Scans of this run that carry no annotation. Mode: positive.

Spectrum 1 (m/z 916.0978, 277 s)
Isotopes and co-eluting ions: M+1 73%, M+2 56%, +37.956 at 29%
++, 5-20%: 157.0429 220.9374 282.9442 298.1521 300.6958 312.9371 396.0035 408.7710 414.0101 416.0142 561.0125 604.9545 607.6364 643.9564 665.0499
+++, 20-100%: 539.0231 664.0754 666.0797 730.0018 735.0378 789.0679 791.0786

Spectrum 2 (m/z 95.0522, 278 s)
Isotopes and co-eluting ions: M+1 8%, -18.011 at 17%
+, 0-5%: 50.0183 53.0435 55.0196 65.0450 67.0563
++, 5-20%: 41.0396
+++, 20-100%: 51.0262 77.0420

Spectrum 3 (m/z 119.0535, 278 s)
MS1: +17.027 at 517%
+, 0-5%: 41.0405 43.0377
++, 5-20%: 42.0332 53.0394 59.0489 63.0241 75.0250
+++, 20-100%: 55.0551 56.0586 57.0584 58.0628 65.0393 72.0830 73.0852 91.0569

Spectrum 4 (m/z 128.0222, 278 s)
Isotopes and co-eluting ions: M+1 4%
+, 0-5%: 42.9824 43.9404 45.0598 58.0596 59.0468 69.0386 82.9705 86.0856 95.0505
++, 5-20%: 55.0551 56.0565 65.0404 73.0876 82.0680 91.0609
+++, 20-100%: 44.0495

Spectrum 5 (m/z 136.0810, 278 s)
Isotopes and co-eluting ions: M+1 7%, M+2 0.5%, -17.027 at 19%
+, 0-5%: 119.0514
++, 5-20%: 65.0404 107.0507
+++, 20-100%: 91.0569

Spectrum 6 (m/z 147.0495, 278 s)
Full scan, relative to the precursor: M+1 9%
+, 0-5%: 64.9272
++, 5-20%: 77.0408 103.0551
+++, 20-100%: 65.0393 84.0816 91.0569 119.0529

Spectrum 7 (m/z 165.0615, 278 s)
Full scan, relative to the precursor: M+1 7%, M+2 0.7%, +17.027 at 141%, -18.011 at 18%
+, 0-5%: 67.0551
++, 5-20%: 53.0404 65.0404 103.0565 109.0681 111.0067
+++, 20-100%: 77.0408 83.0000 91.0556 95.0505 119.0529 123.0482

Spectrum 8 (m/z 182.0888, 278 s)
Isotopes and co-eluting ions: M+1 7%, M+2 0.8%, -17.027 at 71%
++, 5-20%: 77.0408
+++, 20-100%: 91.0569 95.0519 119.0529 123.0482 136.0816

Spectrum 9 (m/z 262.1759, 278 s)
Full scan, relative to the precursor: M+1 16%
++, 5-20%: 77.0408 103.0422 118.0705
+++, 20-100%: 85.0301 91.0569 95.0533 119.0529 123.0482 136.0816

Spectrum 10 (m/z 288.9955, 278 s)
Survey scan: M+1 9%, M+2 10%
+, 0-5%: 45.9900 59.8889 60.0826 62.0041 93.0674 96.0919 98.9774 119.9224 123.0560 130.0144 143.9954 148.0251 165.9667
++, 5-20%: 56.9672 103.0379 142.0056 154.9418 159.0694 188.0125 207.0214
+++, 20-100%: 85.0301 163.9721

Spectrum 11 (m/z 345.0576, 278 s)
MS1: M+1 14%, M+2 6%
+, 0-5%: 181.9857
++, 5-20%: 300.0331
+++, 20-100%: 163.9721

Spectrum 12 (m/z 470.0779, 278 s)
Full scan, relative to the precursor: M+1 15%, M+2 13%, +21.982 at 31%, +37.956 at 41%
+, 0-5%: 86.9143 118.0674 120.0425 126.0296 166.0934 172.8939 196.0572 217.0938 243.9069 259.0670 267.1433 294.7015 304.7939 306.9987 327.1588
++, 5-20%: 136.0849 300.0331
+++, 20-100%: 163.9739 165.0644 182.0843 288.9947 345.0614

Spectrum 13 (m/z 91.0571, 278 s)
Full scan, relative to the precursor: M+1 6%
++, 5-20%: 41.0414 51.0252 63.0252
+++, 20-100%: 65.0404 91.0569

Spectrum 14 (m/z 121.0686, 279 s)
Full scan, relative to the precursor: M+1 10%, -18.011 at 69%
++, 5-20%: 41.0387 42.0359 43.0571 51.0202 54.0358 55.0540 56.0586 58.0639 60.0739 65.0416 67.0436 73.0792 78.0445 81.0450 92.0547 94.0570 102.0474 103.0579 104.0619 121.0686
+++, 20-100%: 77.0408 91.0556

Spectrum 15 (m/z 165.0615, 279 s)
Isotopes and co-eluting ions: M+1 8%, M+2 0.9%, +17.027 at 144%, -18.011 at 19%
+, 0-5%: 53.0425
++, 5-20%: 65.0404 101.0080 103.0565 109.0667 111.0067
+++, 20-100%: 77.0408 83.0000 91.0569 95.0519 119.0529 123.0482

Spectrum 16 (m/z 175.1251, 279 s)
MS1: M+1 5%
+, 0-5%: 77.0396 119.0529
++, 5-20%: 60.0576 72.0818 91.0556 95.0533 111.0067
+++, 20-100%: 70.0665

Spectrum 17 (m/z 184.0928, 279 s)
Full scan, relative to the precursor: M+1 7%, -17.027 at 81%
+, 0-5%: 98.9872 109.0593 118.0674
++, 5-20%: 77.0383 86.0974 95.0533 96.0547 97.0587 101.0095 111.0052 120.0579 123.0467 124.0496 136.0783
+++, 20-100%: 83.0000 91.0569 92.0601 93.0633 119.0514 121.0547 125.0518 138.0874

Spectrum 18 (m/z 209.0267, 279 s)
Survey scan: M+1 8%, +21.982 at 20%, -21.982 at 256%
+++, 20-100%: 56.9672 60.9572 83.0000 91.0569 92.0291 93.0647 95.0560 96.0534 97.0559 99.0109 101.0137 105.0506 107.0507 109.0725 111.0082 118.0674 119.0483 121.0547 121.9936 136.0816 138.0824 140.0080

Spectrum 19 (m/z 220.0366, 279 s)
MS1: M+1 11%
++, 5-20%: 67.9813 70.0336 75.9873 82.0005 85.0521 87.0349 98.9103 124.0762 130.0689
+++, 20-100%: 56.9672 60.0826 84.0455 86.0322 102.9709 131.0565 133.0007 136.1144 145.0818 147.0163 157.0816 185.0719 206.0217

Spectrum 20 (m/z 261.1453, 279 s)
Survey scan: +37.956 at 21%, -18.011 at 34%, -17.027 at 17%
++, 5-20%: 56.9693 72.0770 84.0803 95.0656 102.9709 152.0723 172.0135 175.0125 176.0384 192.0459 202.0271
+++, 20-100%: 81.9992 86.1000 98.9802 132.9991 147.0180 147.9909 174.0285 199.0974 206.0197 220.0358 226.1059

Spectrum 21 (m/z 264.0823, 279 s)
++, 5-20%: 56.9650 60.0826 66.0337 91.0583 99.0459 100.0077 104.0547 113.0012 114.0629 119.0544 138.0411
+++, 20-100%: 67.9801 82.9987 85.0301 101.0080 102.9752 111.0052 136.0816 147.0453 186.0252 203.0611 204.0456

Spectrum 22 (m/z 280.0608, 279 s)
++, 5-20%: 57.0712 58.0746 72.9615 81.9992 84.0442 134.9756 147.0112 163.0107 172.0191 191.0306 192.0440
+++, 20-100%: 56.9672 98.9760 133.0007 147.9858 149.0288 150.0324 174.0248 176.0459 202.0251 206.0157 220.0378

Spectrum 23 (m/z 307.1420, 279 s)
+, 0-5%: 91.0609 111.0763 124.0793 150.0599 199.0974
++, 5-20%: 95.0615 110.0744 112.0873 113.0954 119.0483 150.9496 151.0601 152.0653 216.1154 234.1236 246.1265 272.1047
+++, 20-100%: 123.0451 136.0799 147.0470 165.0608 182.0843

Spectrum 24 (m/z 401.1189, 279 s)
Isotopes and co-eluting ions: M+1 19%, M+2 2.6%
++, 5-20%: 56.9661 70.0665 86.0974 141.1077 147.9841 150.9496 165.0608 169.0990 176.0459 233.1570 238.0537 286.1848 356.0891 401.1152
+++, 20-100%: 220.0358

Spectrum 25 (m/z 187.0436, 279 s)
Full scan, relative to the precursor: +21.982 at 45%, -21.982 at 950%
+++, 20-100%: 94.9930 113.0043

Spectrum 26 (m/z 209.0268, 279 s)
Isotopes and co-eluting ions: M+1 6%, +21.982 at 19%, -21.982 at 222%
+, 0-5%: 168.0007
++, 5-20%: 56.9661 121.9905 140.0065
+++, 20-100%: 94.9944 113.0028

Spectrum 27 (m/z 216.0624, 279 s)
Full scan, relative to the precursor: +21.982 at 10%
+, 0-5%: 54.9863 71.9554 108.0140 156.0389
++, 5-20%: 56.9672
+++, 20-100%: 98.9774

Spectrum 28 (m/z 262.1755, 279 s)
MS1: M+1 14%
+, 0-5%: 60.0794
++, 5-20%: 101.0618 103.0408 262.1731
+++, 20-100%: 85.0314

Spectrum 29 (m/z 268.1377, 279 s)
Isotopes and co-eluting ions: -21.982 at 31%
++, 5-20%: 55.0342 57.0330 59.0501 72.0222 73.0300 98.9760 100.0626 103.0394 122.0573 124.0168 132.0640 137.9933 144.1119 152.9488 158.0837 161.9861 185.0892 223.9830 262.1685
+++, 20-100%: 85.0314 136.0653 155.0451

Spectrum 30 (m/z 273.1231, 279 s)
++, 5-20%: 64.8955 69.0737 72.0831 72.9579 74.0217 81.0982 83.9785 84.9628 94.0012 94.9821 96.9992 97.1100 98.9844 138.0264 144.0022 174.0471 256.0966
+++, 20-100%: 56.9661 126.0281 139.0105 156.0389 167.0385

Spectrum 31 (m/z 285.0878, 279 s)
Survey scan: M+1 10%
++, 5-20%: 72.9615 126.0297 138.0296 150.9531 186.0100 285.0900
+++, 20-100%: 56.9661 121.9952 140.0065 156.0389 168.0007 239.0762

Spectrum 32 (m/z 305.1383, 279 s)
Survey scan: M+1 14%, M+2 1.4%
++, 5-20%: 83.0641 95.0615 123.0701 152.0741 200.0882 203.1153 242.1019 261.1455 288.1140 305.1352
+++, 20-100%: 110.0744 112.0903 124.0809 150.0583 156.0793 199.0935 214.1059 226.1061 232.1154 243.1307 244.1156 270.0986

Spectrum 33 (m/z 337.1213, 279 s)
++, 5-20%: 152.0758 156.0845 200.0823 202.0252 242.1062 261.1387 305.1352
+++, 20-100%: 95.0629 110.0730 112.0903 124.0778 130.0529 147.9876 150.0617 199.0935 214.0997 220.0338 226.1061 232.1132 243.1285 244.1178 270.0917

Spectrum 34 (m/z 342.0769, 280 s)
+, 0-5%: 118.9257 167.0421 185.0509 220.0380
++, 5-20%: 168.9657 192.9625 206.9832 224.9917 268.0331
+++, 20-100%: 150.9514

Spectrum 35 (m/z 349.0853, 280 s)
+, 0-5%: 140.0048 147.0164 150.9548 172.0100 174.0305 192.0402 331.0598
++, 5-20%: 176.0404 202.0252 206.0178 238.0408 349.0858
+++, 20-100%: 147.9893 168.0007 220.0338

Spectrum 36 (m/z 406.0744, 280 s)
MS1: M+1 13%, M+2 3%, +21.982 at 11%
++, 5-20%: 118.9273 136.9322 140.0048 147.9859 192.9722 243.0014 272.9935 277.0441 285.0876 286.0923 289.0904 304.0609 314.0195 318.0268 329.0122 374.0440
+++, 20-100%: 150.9497 206.9791 220.0463 224.9980 287.0153 332.0322

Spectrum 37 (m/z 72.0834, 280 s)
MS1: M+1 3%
++, 5-20%: 55.0572
+++, 20-100%: 42.0359 56.0523 57.0595

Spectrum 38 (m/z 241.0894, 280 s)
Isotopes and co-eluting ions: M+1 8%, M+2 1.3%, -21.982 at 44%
+, 0-5%: 151.0567
++, 5-20%: 56.0512 123.0561
+++, 20-100%: 55.0561 57.0584 72.0819 98.9788

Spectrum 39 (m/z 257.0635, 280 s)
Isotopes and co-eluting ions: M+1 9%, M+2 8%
+, 0-5%: 86.1000
++, 5-20%: 54.9873 72.0807 156.0406
+++, 20-100%: 98.9774

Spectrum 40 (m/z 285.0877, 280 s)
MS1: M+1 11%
+, 0-5%: 128.0414 138.0247
++, 5-20%: 56.9651 72.9627 98.9788 150.9514 186.0138 257.0916
+++, 20-100%: 121.9921 140.0081 156.0354 168.0025 239.0806

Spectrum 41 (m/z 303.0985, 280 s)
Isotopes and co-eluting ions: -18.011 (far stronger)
++, 5-20%: 56.9672 71.9507 82.9719 84.9110 94.0039 121.9967 127.8427 142.0241 185.0299 186.0177 189.1454 220.9980 229.0934 239.0762 273.0817 285.0829
+++, 20-100%: 112.0115 124.0105 140.0048 155.9985 168.0025 174.0175

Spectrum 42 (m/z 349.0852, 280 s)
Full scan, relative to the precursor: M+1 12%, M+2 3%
+, 0-5%: 133.0040 174.0286
++, 5-20%: 140.0065 147.9876 167.9989 192.0421 202.0272 206.0158 238.0452 349.0805
+++, 20-100%: 220.0359

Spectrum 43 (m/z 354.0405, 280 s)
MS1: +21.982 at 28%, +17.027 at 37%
++, 5-20%: 56.9693 58.0671 72.0807 81.0312 110.0715 114.0330 116.1073 118.9227 147.9944 150.0945 152.9558 162.9928 168.0025 192.9625 206.9771 224.9959 251.9974 303.0741 349.0858
+++, 20-100%: 150.9531 220.0401 241.1669

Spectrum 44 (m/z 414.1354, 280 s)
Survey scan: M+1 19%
+, 0-5%: 224.9895 257.0894 303.0961
++, 5-20%: 150.9514 239.0762
+++, 20-100%: 168.0007 285.0853

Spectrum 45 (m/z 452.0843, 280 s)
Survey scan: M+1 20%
+, 0-5%: 43.9134 92.9116 121.9967 155.1081 168.0117 186.0138 190.0588 224.9853 236.0718 239.0762 243.0014 249.0678 257.0781 280.1286 281.0585 305.1278
++, 5-20%: 285.0829 323.0439 334.9991 341.0530 353.0092
+++, 20-100%: 452.0873

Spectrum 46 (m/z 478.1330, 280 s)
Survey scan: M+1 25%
+, 0-5%: 168.0007 238.0452 296.0712 318.9698 331.0649 379.2014 436.1129 448.0237 455.1104
++, 5-20%: 348.0153 452.0814
+++, 20-100%: 220.0359 349.0832 437.1025

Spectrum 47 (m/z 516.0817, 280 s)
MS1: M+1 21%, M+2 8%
+, 0-5%: 118.0950 182.0806 185.9985 198.0578 220.0296 257.0488 266.2117 309.7184 318.9648 342.0062 343.0700 386.0851 387.1407 405.0685 437.1055 456.0853 471.0629 498.0614
++, 5-20%: 335.0043 349.0858
+++, 20-100%: 387.0328 516.0770

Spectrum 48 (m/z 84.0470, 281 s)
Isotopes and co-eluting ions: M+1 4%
++, 5-20%: 45.0673 49.9925 54.0338 58.0029 59.0425 62.0916 63.0175 66.0098 67.0644 68.0543 68.9150 69.9431 70.9517 76.0180 79.9795
+++, 20-100%: 41.0405 42.0350 43.0202 56.0523 69.0574 84.0507

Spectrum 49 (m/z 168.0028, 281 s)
++, 5-20%: 43.0221 53.0395 67.9825 70.0678 85.9997 88.9690 91.0557 93.0621 94.0612 95.0753 104.0347 105.0651 110.0789 114.0090 125.1085
+++, 20-100%: 56.0523 56.9640 84.0468 103.0566 120.0811 121.0857 122.0915

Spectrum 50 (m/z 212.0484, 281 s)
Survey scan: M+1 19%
+++, 20-100%: 45.0324 62.0473 68.0509 76.0364 79.9444 83.0641 84.0456 105.0622 108.0374 109.0785 110.0981 111.0068 120.0873 122.0480 124.0919 126.0534 127.0130 133.0705 136.0145 139.0023 166.0718 167.0785

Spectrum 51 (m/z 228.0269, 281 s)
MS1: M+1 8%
+, 0-5%: 156.0811
++, 5-20%: 83.0628 84.0468 93.0472 95.0630 98.9761
+++, 20-100%: 110.0745

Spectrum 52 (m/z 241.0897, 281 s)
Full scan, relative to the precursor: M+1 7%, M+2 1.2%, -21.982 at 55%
++, 5-20%: 72.0819
+++, 20-100%: 98.9775

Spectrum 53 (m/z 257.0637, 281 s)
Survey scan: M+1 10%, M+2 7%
+, 0-5%: 126.0250 139.0072 216.0557
++, 5-20%: 54.9863 56.9661 156.0389
+++, 20-100%: 98.9775

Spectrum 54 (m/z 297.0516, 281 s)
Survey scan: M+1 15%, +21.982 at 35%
++, 5-20%: 60.0391 72.0855 80.0474 97.0007 133.0219 150.0291 154.9419 158.0149 175.0182 179.1343 181.1488 186.0196 193.9986
+++, 20-100%: 56.9661 97.9942 98.9761 121.9921 140.0098 156.0460 168.0044 196.9597 214.9623

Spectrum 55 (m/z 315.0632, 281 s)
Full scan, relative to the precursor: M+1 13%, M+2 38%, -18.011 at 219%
++, 5-20%: 56.9640 67.9802 96.0493 96.9979 98.9789 112.0160 121.9968 126.0266 157.0500 196.0318 207.0500 214.0484 214.9623 253.0628 256.9723 257.1390 267.0264 274.1279
+++, 20-100%: 124.0121 140.0032 156.0372 168.0026

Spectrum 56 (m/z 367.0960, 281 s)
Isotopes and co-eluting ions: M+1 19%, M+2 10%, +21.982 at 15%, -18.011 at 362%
++, 5-20%: 56.9651 82.9809 121.9906 147.0181 147.9893 165.9994 174.0157 176.1523 179.9837 202.0193 214.9623 238.0539 265.9688 292.0563 293.0876 307.0704 326.0061
+++, 20-100%: 112.0086 124.0121 155.9986 220.0381 337.0808

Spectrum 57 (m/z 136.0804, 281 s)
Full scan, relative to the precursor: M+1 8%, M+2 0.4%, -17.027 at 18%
+, 0-5%: 77.0421
+++, 20-100%: 65.0405 91.0557 107.0522 119.0408

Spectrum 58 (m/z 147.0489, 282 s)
++, 5-20%: 41.0405 56.0513 64.9306 65.0382 82.0668 107.0508 118.0538 119.0530
+++, 20-100%: 84.0829 91.0583

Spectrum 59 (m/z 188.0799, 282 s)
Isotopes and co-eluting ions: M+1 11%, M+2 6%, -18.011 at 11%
++, 5-20%: 40.9604 56.0513 58.9972 64.9284 65.0348 83.0910 91.0516 103.9230 106.0759
+++, 20-100%: 56.9640 58.0661 70.0654 72.0831 84.0481 99.0292 100.0767 114.0975 118.0691 139.0503 140.0564 152.0533 170.0655

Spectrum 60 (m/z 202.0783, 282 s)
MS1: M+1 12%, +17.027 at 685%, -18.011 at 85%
+, 0-5%: 42.9456 45.9795
++, 5-20%: 65.0405 72.0855 84.0481 91.0543 100.9813 102.9681 104.0476 110.0612 112.0086 115.0181 117.0634 139.0155 143.0107 171.0401 177.0114 184.0430
+++, 20-100%: 98.9775 118.0676 119.0745 156.0424

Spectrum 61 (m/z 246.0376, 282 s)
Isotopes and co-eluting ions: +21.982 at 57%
+, 0-5%: 56.9661 70.0666 71.0677 72.0843 81.9942 83.0897 84.0417 85.0354
++, 5-20%: 60.0827 82.9834 86.0988 87.0586 96.9993 100.0106 103.0081 119.0760 132.0996 156.0021
+++, 20-100%: 98.9775 112.0100 124.0074 163.9740

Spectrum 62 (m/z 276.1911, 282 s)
+, 0-5%: 57.0351 86.0975 124.0074 139.0106 156.0407 276.1934
++, 5-20%: 60.0805 69.0737 73.0648 97.0685 144.1069
+++, 20-100%: 85.0315 98.9775 115.0784

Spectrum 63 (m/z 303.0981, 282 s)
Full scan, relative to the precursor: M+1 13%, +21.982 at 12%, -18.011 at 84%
++, 5-20%: 56.9683 81.9955 85.0328 94.0013 96.9965 98.9761 126.0234 138.0231 142.0208 155.0259 183.0833 199.0817 229.0999 237.0640 241.0927 255.0699
+++, 20-100%: 112.0100 124.0090 156.0021

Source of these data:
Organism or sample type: Homo sapiens
Instrument: ABI Sciex 6600 TripleTOF
Preparation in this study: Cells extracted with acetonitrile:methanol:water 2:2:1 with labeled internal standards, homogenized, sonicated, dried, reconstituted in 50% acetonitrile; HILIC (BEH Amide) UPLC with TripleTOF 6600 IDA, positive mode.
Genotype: wild type
Material: breast cancer cells
Strain: MCF-7
This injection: treatment: Wild-type; chromatography: Reversed phase; ACQUITY UPLC BEH Amide (100 x 2.1mm,1.7um)
Study: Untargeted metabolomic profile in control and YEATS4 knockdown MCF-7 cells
